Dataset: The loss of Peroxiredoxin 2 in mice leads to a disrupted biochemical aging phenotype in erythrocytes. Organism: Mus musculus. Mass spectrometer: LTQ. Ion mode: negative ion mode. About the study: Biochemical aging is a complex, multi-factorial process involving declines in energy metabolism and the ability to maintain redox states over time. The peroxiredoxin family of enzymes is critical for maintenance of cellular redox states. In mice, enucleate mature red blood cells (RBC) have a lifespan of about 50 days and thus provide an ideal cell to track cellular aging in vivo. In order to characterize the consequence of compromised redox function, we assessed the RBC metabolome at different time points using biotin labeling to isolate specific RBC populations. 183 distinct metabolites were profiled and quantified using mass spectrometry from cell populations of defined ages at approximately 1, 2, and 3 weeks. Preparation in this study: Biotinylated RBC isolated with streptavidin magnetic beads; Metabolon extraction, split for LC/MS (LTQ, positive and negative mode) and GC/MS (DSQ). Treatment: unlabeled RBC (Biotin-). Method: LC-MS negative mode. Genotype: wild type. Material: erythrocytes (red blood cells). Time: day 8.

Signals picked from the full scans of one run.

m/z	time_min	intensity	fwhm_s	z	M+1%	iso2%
394.4	5.42	3.1e4	1	1	42	-
607.0	5.42	3.0e4	1	-	-	-
670.7	5.42	2.2e4	2	-	-	-
279.3	5.43	1.2e6	1	1	21	-
439.3	5.43	2.7e4	2	-	-	-
330.5	5.44	4.8e4	3	-	-	-
570.3	5.44	2.2e4	4	1	37	-
367.1	5.44	2.1e4	2	-	-	-
337.3	5.44	1.9e4	4	-	-	-
324.6	5.44	1.8e4	3	-	-	-
345.3	5.45	2.8e5	15	-	-	-
267.3	5.45	1.2e5	2	1	15	-
471.3	5.45	2.8e4	1	1	32	-
409.2	5.45	2.1e4	7	-	-	-
401.3	5.45	1.8e4	4	-	-	-
329.3	5.46	1.4e5	1	-	-	-
288.9	5.46	4.9e4	2	-	-	-
286.5	5.47	9.5e5	2	1	15	-
285.5	5.47	2.3e5	2	-	-	-
489.3	5.47	2.0e5	2	1	25	11
221.3	5.47	7.2e4	2	1	24	-
301.3	5.47	6.8e4	3	-	-	-
284.4	5.47	5.0e4	2	-	-	-
229.2	5.47	3.0e4	2	-	-	-
523.2	5.47	2.6e4	3	1	24	-
252.5	5.47	2.3e4	4	-	-	-
789.4	5.47	1.7e4	3	-	-	-
305.3	5.47	1.9e5	2	1	16	-
522.2	5.47	4.4e4	2	-	-	-
381.3	5.47	3.1e4	3	-	-	-
380.4	5.47	2.0e4	3	-	-	-
649.7	5.47	1.9e4	7	-	-	-
255.3	5.48	1.1e7	2	1	16	1
511.0	5.48	7.0e5	2	1	23	7
300.9	5.48	2.4e5	2	1	16	-
510.3	5.48	1.4e5	1	-	-	-
106.3	5.48	4.0e4	11	-	-	-
572.3	5.48	3.2e4	3	-	-	-
113.1	5.48	3.2e4	66	-	-	-
292.9	5.48	2.2e4	2	-	-	-
